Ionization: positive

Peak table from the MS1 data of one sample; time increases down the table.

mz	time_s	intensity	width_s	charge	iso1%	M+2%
616.297	419	8.1e0	4	-	-	-
319.925	419	3.0e0	5	-	-	-
111.522	419	1.2e1	4	-	-	-
810.247	419	6.1e0	3	-	-	-
497.146	420	3.2e1	6	-	-	-
143.042	420	4.1e0	6	-	-	-
111.986	420	2.5e1	10	-	-	-
171.998	420	1.4e1	5	-	-	-
140.993	421	9.6e0	5	-	-	-
145.933	421	1.9e1	13	-	-	-
115.970	421	1.5e1	7	-	-	-
130.011	422	1.1e1	7	-	-	-
111.516	422	8.1e0	5	-	-	-
141.964	422	4.2e1	5	-	-	-
117.930	422	4.2e0	4	-	-	-
108.966	423	3.1e0	3	-	-	-
332.446	423	4.3e0	3	-	-	-
426.027	424	1.4e1	4	1	45	-
330.074	424	2.5e1	4	-	-	-
142.991	426	4.1e0	4	-	-	-
110.524	426	4.1e0	6	-	-	-
111.519	427	1.2e1	4	-	-	-
241.886	427	1.2e1	6	-	-	-
111.983	427	1.8e1	5	-	-	-
157.998	427	1.7e1	4	-	-	-
102.129	427	5.1e0	3	-	-	-
424.167	428	7.1e0	3	-	-	-
360.277	428	3.9e1	3	-	-	-
149.132	428	3.5e1	6	-	-	-
112.515	428	8.1e0	5	-	-	-
171.097	428	6.1e0	4	-	-	-
159.117	429	1.9e1	4	-	-	-
135.120	429	1.3e1	3	-	-	-
130.005	429	6.1e0	6	-	-	-
141.000	429	5.7e0	2	-	-	-
113.014	429	5.1e0	5	-	-	-
151.109	429	4.1e0	3	-	-	-
149.137	430	2.9e1	6	-	-	-
399.208	430	4.1e0	3	-	-	-
153.957	430	4.1e0	4	-	-	-
121.100	430	4.1e0	5	-	-	-
114.975	431	1.2e1	9	-	-	-
147.971	431	4.2e0	4	-	-	-
140.968	432	7.1e0	4	-	-	-
497.145	432	3.2e1	7	-	-	-
102.017	432	8.1e0	5	-	-	-
113.016	433	7.1e0	3	-	-	-
204.971	433	5.1e0	4	-	-	-
143.962	433	1.2e1	10	-	-	-
141.965	434	3.9e1	10	-	-	-
111.982	435	2.0e1	9	-	-	-
1705.211	436	3.0e0	4	-	-	-
156.965	436	1.4e1	4	-	-	-
129.960	437	5.1e0	5	-	-	-
111.515	437	6.1e0	4	-	-	-
102.020	438	9.1e0	4	-	-	-
100.019	439	5.1e0	3	-	-	-
130.011	439	1.2e1	14	-	-	-
144.995	439	3.0e0	3	-	-	-
241.884	441	1.3e1	5	-	-	-
275.882	441	6.1e0	3	-	-	-
114.968	441	1.1e1	7	-	-	-
113.015	441	9.0e0	10	-	-	-
112.963	442	1.1e1	3	-	-	-
125.962	442	5.1e0	4	-	-	-
156.970	442	1.6e1	5	-	-	-
110.518	442	4.1e0	3	-	-	-
100.509	443	2.1e1	11	-	-	-
101.506	443	3.0e0	4	-	-	-
145.935	443	1.4e1	4	-	-	-
141.960	444	3.7e1	4	-	-	-
101.076	444	3.0e0	5	-	-	-
115.966	446	1.9e1	14	-	-	-
241.886	446	1.3e1	6	-	-	-
236.943	446	8.1e0	5	-	-	-
137.961	446	6.3e0	4	-	-	-
170.973	446	5.1e0	5	-	-	-
110.019	447	2.8e1	30	-	-	-
184.988	447	1.2e1	6	-	-	-
160.957	447	3.0e0	6	-	-	-
473.132	449	3.0e0	4	-	-	-
101.084	449	3.0e0	4	-	-	-
147.117	450	3.8e1	6	-	-	-
238.063	450	3.0e1	4	-	-	-
111.987	450	2.5e1	9	-	-	-
149.950	450	9.1e0	3	-	-	-
101.069	450	5.2e0	4	-	-	-
285.069	450	1.9e1	4	-	-	-
148.123	450	1.0e1	5	-	-	-
112.958	451	1.2e1	5	-	-	-
143.959	451	1.3e1	3	-	-	-
121.105	451	7.1e0	5	-	-	-
102.013	451	7.1e0	5	-	-	-
116.975	451	6.1e0	4	-	-	-
111.519	452	1.1e1	3	-	-	-
100.014	452	5.1e0	3	-	-	-
117.935	452	1.2e1	3	-	-	-
275.890	452	4.1e0	6	-	-	-
100.509	453	1.8e1	7	-	-	-
154.997	453	1.6e1	9	-	-	-
